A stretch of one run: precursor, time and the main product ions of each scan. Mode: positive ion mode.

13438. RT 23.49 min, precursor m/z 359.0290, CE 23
(51.344,0.92) (54.429,0.98) (74.573,0.97) (195.597,0.94) (211.691,0.93) (261.203,1.00)

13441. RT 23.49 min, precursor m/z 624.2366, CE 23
(182.819,0.82) (286.293,1.00) (349.366,0.87) (369.122,0.94) (527.704,0.89) (556.834,0.99)

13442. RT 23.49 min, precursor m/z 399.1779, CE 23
(94.480,0.02) (94.683,0.02) (114.621,0.02) (125.670,0.02) (199.646,0.03) (336.746,0.03) (399.178,1.00)

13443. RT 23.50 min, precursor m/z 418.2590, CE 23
(50.907,0.71) (60.897,0.75) (95.040,0.70) (96.872,0.87) (223.937,0.65) (232.807,0.82) (245.814,0.79) (279.857,0.76) (282.906,1.00) (350.892,0.86)

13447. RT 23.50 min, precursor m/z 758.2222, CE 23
(80.948,0.05) (131.949,0.04) (149.045,0.12) (221.085,0.18) (225.043,0.12) (239.095,0.19) (281.051,0.25) (295.104,0.08) (299.062,1.00) (341.019,0.13) (355.070,0.38) (359.028,0.20) (415.037,0.43) (429.089,0.58) (483.959,0.04) (487.248,0.05) (503.107,0.63) (681.567,0.05) (686.513,0.05)

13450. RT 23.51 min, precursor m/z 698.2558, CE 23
(77.371,0.75) (87.166,0.89) (88.978,1.00) (91.768,0.83) (94.818,0.87) (102.577,0.80) (161.736,0.90) (205.318,0.88) (227.544,0.93) (270.615,0.95) (289.125,0.84) (317.729,0.78)

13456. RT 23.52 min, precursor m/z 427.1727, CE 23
(63.012,0.37) (113.010,0.36) (186.853,0.34) (427.173,1.00)

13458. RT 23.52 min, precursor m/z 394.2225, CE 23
(61.971,0.73) (66.904,0.73) (173.200,1.00) (226.888,0.91)

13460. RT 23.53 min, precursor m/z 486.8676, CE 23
(114.955,0.80) (123.990,0.72) (168.101,1.00) (276.240,0.72) (371.831,0.78)

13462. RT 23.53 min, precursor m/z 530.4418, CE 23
(92.857,0.72) (104.872,0.93) (178.086,1.00) (185.015,0.92) (216.968,0.79) (256.306,0.88) (257.065,0.93) (300.820,0.96) (390.735,0.82)

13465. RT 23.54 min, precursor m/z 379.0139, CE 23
(57.413,0.89) (61.857,0.92) (62.368,0.94) (64.426,0.96) (75.708,0.91) (90.154,0.87) (97.454,1.00) (117.916,0.87) (136.717,0.87) (159.537,0.95) (161.356,0.87) (163.025,0.99)

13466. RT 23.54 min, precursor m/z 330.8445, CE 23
(73.906,0.78) (86.000,0.78) (86.998,0.76) (98.029,0.78) (145.962,0.86) (172.157,0.95) (277.822,1.00)

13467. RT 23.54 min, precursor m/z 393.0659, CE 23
(57.017,1.00) (60.239,0.93) (64.705,0.97) (81.364,0.88) (98.237,0.84) (100.735,0.80) (102.438,0.97) (105.188,0.88) (109.313,0.76) (244.636,0.84) (298.649,0.99)

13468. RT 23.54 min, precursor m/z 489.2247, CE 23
(57.007,0.09) (129.133,0.09) (132.836,0.07) (190.897,0.07) (198.830,0.08) (241.994,0.08) (283.896,0.07) (466.286,0.08) (489.226,1.00)

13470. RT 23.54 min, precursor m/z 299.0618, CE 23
(57.054,0.88) (78.900,1.00) (83.970,0.83) (99.095,0.95) (154.867,0.82) (230.811,0.94) (285.054,0.94)

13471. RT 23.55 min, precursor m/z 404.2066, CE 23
(69.937,0.92) (135.841,1.00) (180.135,0.93) (251.805,0.82) (258.937,0.97) (275.072,0.85) (315.301,0.89) (391.828,0.87)

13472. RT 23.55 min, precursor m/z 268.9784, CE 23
(52.083,0.52) (53.969,0.52) (55.037,0.50) (77.107,0.51) (115.891,0.59) (202.066,1.00)

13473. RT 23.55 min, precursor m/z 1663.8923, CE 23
(152.826,0.85) (159.083,0.76) (167.693,0.78) (290.635,0.95) (430.360,0.73) (430.426,0.85) (515.393,0.82) (760.593,0.87) (1075.699,1.00) (1256.254,0.88)

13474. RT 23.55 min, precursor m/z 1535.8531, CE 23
(202.089,1.00) (207.790,0.51) (215.088,0.64) (278.157,0.50) (504.844,0.60) (720.987,0.53) (784.734,0.61) (789.342,0.63) (826.719,0.64) (1027.719,0.65) (1299.388,0.61)

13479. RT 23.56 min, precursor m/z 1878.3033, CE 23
(171.400,0.51) (202.089,1.00) (761.650,0.54) (927.341,0.56) (1072.790,0.53) (1199.504,0.57)

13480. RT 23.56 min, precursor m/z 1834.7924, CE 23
(202.089,1.00) (396.290,0.76) (467.467,0.64) (476.218,0.87) (476.359,0.67) (1252.413,0.68) (1547.669,0.82)

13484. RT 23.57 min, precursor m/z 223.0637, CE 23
(61.093,0.17) (62.892,0.18) (136.919,0.18) (142.048,0.21) (223.064,1.00)

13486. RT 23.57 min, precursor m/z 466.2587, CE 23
(60.704,0.81) (62.632,0.84) (64.726,0.71) (90.260,0.70) (90.442,0.78) (120.134,1.00) (130.204,0.74) (153.712,0.74) (154.606,0.68) (278.110,0.85)

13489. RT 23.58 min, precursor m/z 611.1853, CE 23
(162.009,0.07) (221.084,0.11) (222.003,0.07) (239.094,0.17) (240.096,0.13) (248.925,0.07) (281.051,0.08) (299.061,0.09) (300.063,0.08) (355.070,0.62) (356.070,1.00) (416.037,0.13) (490.053,0.11) (506.096,0.08)

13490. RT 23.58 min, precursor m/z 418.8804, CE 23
(55.072,0.80) (145.901,0.72) (152.046,0.69) (282.905,1.00) (403.314,0.68)

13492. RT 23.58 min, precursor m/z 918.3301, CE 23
(151.147,0.93) (274.827,1.00) (380.395,0.94) (573.988,0.94) (668.271,0.99)

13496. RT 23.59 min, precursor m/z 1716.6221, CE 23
(155.522,0.77) (156.815,0.73) (177.780,0.78) (296.517,0.82) (304.949,0.76) (1056.711,0.81) (1111.307,0.74) (1139.475,0.83) (1187.280,1.00)

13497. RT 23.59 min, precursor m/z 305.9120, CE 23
(55.941,0.80) (68.102,0.66) (227.943,1.00) (228.113,0.72)

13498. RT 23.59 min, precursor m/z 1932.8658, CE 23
(512.875,0.92) (730.416,0.81) (926.508,0.80) (1804.092,1.00)

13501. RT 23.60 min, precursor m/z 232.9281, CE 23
(232.928,0.59) (233.055,1.00) (233.153,0.50) (233.190,0.70)

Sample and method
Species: Homo sapiens
Instrument: Thermo Orbitrap Exploris 240
Preparation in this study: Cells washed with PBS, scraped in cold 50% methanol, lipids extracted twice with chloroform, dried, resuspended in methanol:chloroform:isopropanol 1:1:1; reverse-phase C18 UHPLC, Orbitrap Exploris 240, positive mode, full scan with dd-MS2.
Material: cultured fibroblast cells
Strain: HFF-hTERT fibroblasts
Treatment: mock infection
Time: 48 hours post infection
Dataset: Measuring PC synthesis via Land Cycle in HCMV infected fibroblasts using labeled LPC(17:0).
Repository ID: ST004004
